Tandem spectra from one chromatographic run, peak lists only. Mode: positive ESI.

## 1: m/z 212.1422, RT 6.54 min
above 15% of base peak: 102.970 113.058 121.099 143.994 158.031 158.098 167.063 170.041 170.090 179.078 186.998 196.034 212.141

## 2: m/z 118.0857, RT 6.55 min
above 15% of base peak: 89.925 96.996 115.525 118.086

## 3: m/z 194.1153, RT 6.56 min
above 15% of base peak: 74.930 97.993 121.103 133.926 135.044 138.061 143.045 152.103 162.014 166.119 167.086 169.945 177.027 194.116

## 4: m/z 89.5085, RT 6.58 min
above 15% of base peak: 79.018 79.055 85.520

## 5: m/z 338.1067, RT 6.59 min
above 15% of base peak: 187.139 215.123 223.037 224.057 236.056 238.865 244.070 252.897 253.925 280.029 291.107 294.291 299.057 299.095 311.052 313.212 318.029 330.088

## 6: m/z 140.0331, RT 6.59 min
above 15% of base peak: 97.031 108.079 109.857 132.977

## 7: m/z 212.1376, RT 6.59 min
above 15% of base peak: 84.957 121.042 125.988 138.882 151.011 152.982 157.051 159.128 167.073 170.088 170.950 173.153 181.057 182.032 196.132 203.088 212.137

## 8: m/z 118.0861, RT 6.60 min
above 15% of base peak: 118.085 | below 15%: 107.017

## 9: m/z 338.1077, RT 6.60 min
above 15% of base peak: 194.981 207.022 223.037 228.056 228.861 239.114 239.182 255.067 255.099 261.045 271.103 272.995 279.158 280.179 293.177 298.270 299.194 311.168

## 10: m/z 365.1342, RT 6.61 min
above 15% of base peak: 115.081 135.023 168.869 180.104 191.109 201.085 204.033 211.043 280.016 281.925 294.874 302.093 307.242 313.033 341.093 357.224 363.227 365.132

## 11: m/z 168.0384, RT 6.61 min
above 15% of base peak: 102.974 103.979 125.988 133.933 144.000 151.010 162.006 162.067

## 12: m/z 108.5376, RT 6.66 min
above 15% of base peak: 86.999 98.515 99.512

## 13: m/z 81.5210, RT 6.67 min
above 15% of base peak: 79.019

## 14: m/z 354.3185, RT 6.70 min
above 15% of base peak: 77.002 117.073 128.885 133.062 135.085 163.112 167.127 203.116 293.221 295.321 301.174 304.190 304.884 311.266 313.302 331.293 332.310 354.316

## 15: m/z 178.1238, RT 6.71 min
above 15% of base peak: 91.060 94.901 119.049 140.994 147.813 175.068 178.124 | below 15%: 134.991 157.150

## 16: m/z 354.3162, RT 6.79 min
above 15% of base peak: 77.004 93.037 97.100 113.077 113.096 125.137 131.084 183.093 200.043 244.222 291.117 313.294 313.328 326.069 331.304 332.286 332.309 333.314

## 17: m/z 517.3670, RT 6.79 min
above 15% of base peak: 517.370 | below 15%: 80.943 117.092 215.015 216.993 251.274 276.884 295.325 302.231 317.051 357.145 427.478 430.954 474.988 481.151 514.433 515.247 515.425

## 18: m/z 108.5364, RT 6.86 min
above 15% of base peak: 86.503 87.008 96.010 97.514 98.015 98.514 99.534 100.522

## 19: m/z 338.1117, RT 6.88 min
above 15% of base peak: 191.010 243.050 245.143 248.096 279.222 280.978 291.919 298.947 321.656 332.201 332.238 334.154 336.155 338.111

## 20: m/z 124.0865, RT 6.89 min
above 15% of base peak: 100.033 124.084

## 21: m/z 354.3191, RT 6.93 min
above 15% of base peak: 99.060 121.074 131.085 254.804 313.287 314.282 316.729 331.301 354.317 | below 15%: 113.073 116.002 135.046 178.119 204.999 285.263 328.098 332.312 338.158

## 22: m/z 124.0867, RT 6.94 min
above 15% of base peak: 99.530 100.524 105.069 124.086

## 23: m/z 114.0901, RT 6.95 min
above 15% of base peak: 102.985 111.991 114.090 | below 15%: 105.022

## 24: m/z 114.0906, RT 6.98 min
above 15% of base peak: 90.019 114.090

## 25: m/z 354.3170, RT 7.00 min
above 15% of base peak: 88.065 111.113 113.073 113.100 117.067 131.086 147.086 163.117 194.992 223.109 268.830 276.240 304.722 313.295 314.290 331.308 332.302 354.315

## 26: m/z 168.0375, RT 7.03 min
above 15% of base peak: 82.022 139.044 139.103 144.034 151.009 168.037 | below 15%: 143.986

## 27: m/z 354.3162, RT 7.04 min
above 15% of base peak: 95.017 96.947 97.049 107.052 147.080 159.125 230.916 258.996 296.148 309.847 313.298 331.304 331.393 331.768 332.304 333.295 346.910 354.320

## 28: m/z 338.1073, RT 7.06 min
above 15% of base peak: 151.099 157.020 176.964 181.043 199.130 200.031 200.949 205.965 234.915 239.114 254.889 259.207 308.124 321.245 336.249

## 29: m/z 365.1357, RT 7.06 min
above 15% of base peak: 233.075 250.972 297.090 301.126 302.815 319.974 336.048 339.215 342.680 347.192 347.866 363.222 363.271 365.141

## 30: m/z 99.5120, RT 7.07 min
above 15% of base peak: 88.021 88.063 93.060 96.010 97.009

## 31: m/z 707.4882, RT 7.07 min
above 15% of base peak: 117.094 180.082 196.889 289.136 539.012 554.481 645.096 704.538 705.451 707.493 | below 15%: 177.112 193.963 380.928 383.914 478.186 551.041 566.870 657.892

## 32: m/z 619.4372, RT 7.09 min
above 15% of base peak: 452.697 576.949 619.439 | below 15%: 165.088 217.919 243.117 311.939 346.877 383.953 435.485 473.023 492.300 519.282 519.880 575.064 577.216 577.512 602.133

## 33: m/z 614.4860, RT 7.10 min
above 15% of base peak: 99.116 117.094 161.120 265.183 273.994 301.164 310.747 315.287 381.131 413.198 427.092 477.995 507.965 532.034 597.443 597.472 598.468 612.843

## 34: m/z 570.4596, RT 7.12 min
above 15% of base peak: 89.056 133.085 178.156 221.156 271.280 285.041 287.095 299.187 303.120 442.858 472.004 521.818 531.488 553.416 554.446 555.441 568.557 570.464

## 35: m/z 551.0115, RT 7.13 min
above 15% of base peak: 203.034 224.128 268.914 268.976 272.256 273.179 285.168 324.002 415.103 421.184 442.490 464.523 480.219 524.473 528.999 531.494 545.963 547.376

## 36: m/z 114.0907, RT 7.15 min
above 15% of base peak: 81.971 86.281 114.090

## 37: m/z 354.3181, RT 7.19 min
above 15% of base peak: 80.951 85.104 99.086 113.075 117.073 127.095 131.083 143.031 145.105 147.084 155.131 159.825 174.227 267.251 313.292 331.303 332.297 354.315

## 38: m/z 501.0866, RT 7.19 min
above 15% of base peak: 165.170 168.036 169.037 201.028 273.107 276.074 289.154 356.203 358.254 372.948 411.301 477.192 487.250 499.302 501.083 | below 15%: 170.158 301.144 498.925

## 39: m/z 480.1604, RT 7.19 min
above 15% of base peak: 152.910 167.063 223.062 224.064 225.040 228.041 265.019 266.986 281.058 297.079 299.061 300.065 301.137 357.069 371.103 372.108 373.096 437.075

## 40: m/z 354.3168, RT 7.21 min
above 15% of base peak: 77.004 99.060 101.036 113.075 117.074 123.045 133.108 149.104 217.159 253.096 295.160 301.167 313.157 313.299 331.301 332.297 349.317 354.318

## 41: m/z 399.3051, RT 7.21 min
above 15% of base peak: 117.077 164.151 191.061 194.905 220.013 224.977 229.071 230.943 242.129 265.084 286.913 297.933 302.113 318.170 337.095 359.281 363.859 382.968

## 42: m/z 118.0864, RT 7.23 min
above 15% of base peak: 115.647 118.088

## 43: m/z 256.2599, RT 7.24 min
above 15% of base peak: 88.070 111.122 158.995 202.050 224.060 237.074 254.155 256.262 | below 15%: 116.970 210.930 215.003 241.212 241.960 242.148 251.899

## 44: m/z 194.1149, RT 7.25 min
above 15% of base peak: 89.060 95.050 136.069 143.972 151.082 159.012 172.139 172.978 174.991 194.115

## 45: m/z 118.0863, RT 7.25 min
above 15% of base peak: 96.513 97.755 118.089

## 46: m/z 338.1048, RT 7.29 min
above 15% of base peak: 125.039 195.856 198.124 214.028 243.043 278.258 283.814 322.283 323.333 334.989 335.793 338.108

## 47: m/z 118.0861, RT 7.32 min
above 15% of base peak: 79.952 118.086

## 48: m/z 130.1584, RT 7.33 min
above 15% of base peak: 111.016 112.916 115.964 120.027 130.156

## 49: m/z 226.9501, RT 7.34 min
above 15% of base peak: 80.949 90.921 90.972 102.978 136.949 145.942 146.853 159.065 161.964 167.053 173.116 186.968 194.143 200.963 203.136 212.138 | below 15%: 164.835 167.166

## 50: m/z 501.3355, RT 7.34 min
above 15% of base peak: 148.932 158.965 167.925 168.041 198.060 206.999 217.990 263.085 327.216 371.966 382.911 400.166 405.877 437.042 438.294 487.254 498.464 501.338

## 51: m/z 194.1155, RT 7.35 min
above 15% of base peak: 132.021 135.043 135.925 136.071 140.993 146.049 159.069 176.974 187.964 190.982 194.115

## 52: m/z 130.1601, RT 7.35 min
above 15% of base peak: 102.088 109.017 110.051 111.019 130.157

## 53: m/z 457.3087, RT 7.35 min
above 15% of base peak: 125.037 140.065 184.894 185.013 198.127 283.827 319.220 331.208 339.145 385.961 389.359 412.845 414.932 439.329 441.194 443.192 455.193 457.311

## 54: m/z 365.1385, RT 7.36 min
above 15% of base peak: 151.091 168.030 178.102 204.049 211.048 226.955 280.181 293.237 311.244 318.184 318.887 320.280 323.154 344.991 347.308 363.165

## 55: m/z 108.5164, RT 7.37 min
above 15% of base peak: 84.342 90.506 97.515 98.014 98.420 98.513 100.012 108.514 | below 15%: 99.615

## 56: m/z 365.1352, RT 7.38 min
above 15% of base peak: 115.072 125.026 151.089 227.159 232.017 253.086 263.120 319.281 323.114 330.120 330.171 333.168 335.221 336.898 345.239 347.047 358.125 365.134

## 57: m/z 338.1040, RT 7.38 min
above 15% of base peak: 111.113 126.028 195.097 224.110 228.070 254.863 275.120 292.992 295.007 295.974 304.124 314.342 319.301 322.304 336.303 338.107 | below 15%: 294.843

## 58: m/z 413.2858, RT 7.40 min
above 15% of base peak: 184.875 241.088 301.137 303.179 349.181 353.122 413.284 | below 15%: 314.804 353.282 357.040 365.340 385.880 411.358

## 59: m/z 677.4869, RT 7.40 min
above 15% of base peak: 256.912 344.877 374.831 380.844 385.154 387.945 455.010 472.903 476.806 490.124 496.574 498.796 583.068 655.347 657.573 674.525 675.473 677.490

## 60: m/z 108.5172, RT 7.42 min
above 15% of base peak: 85.669 89.507 89.852 98.013 98.513

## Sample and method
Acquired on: maXis
Study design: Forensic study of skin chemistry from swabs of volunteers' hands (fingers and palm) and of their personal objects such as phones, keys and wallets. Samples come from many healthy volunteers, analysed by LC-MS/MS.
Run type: blank
Method: C18 reverse phase, ESI positive, maXis Impact HD
Study: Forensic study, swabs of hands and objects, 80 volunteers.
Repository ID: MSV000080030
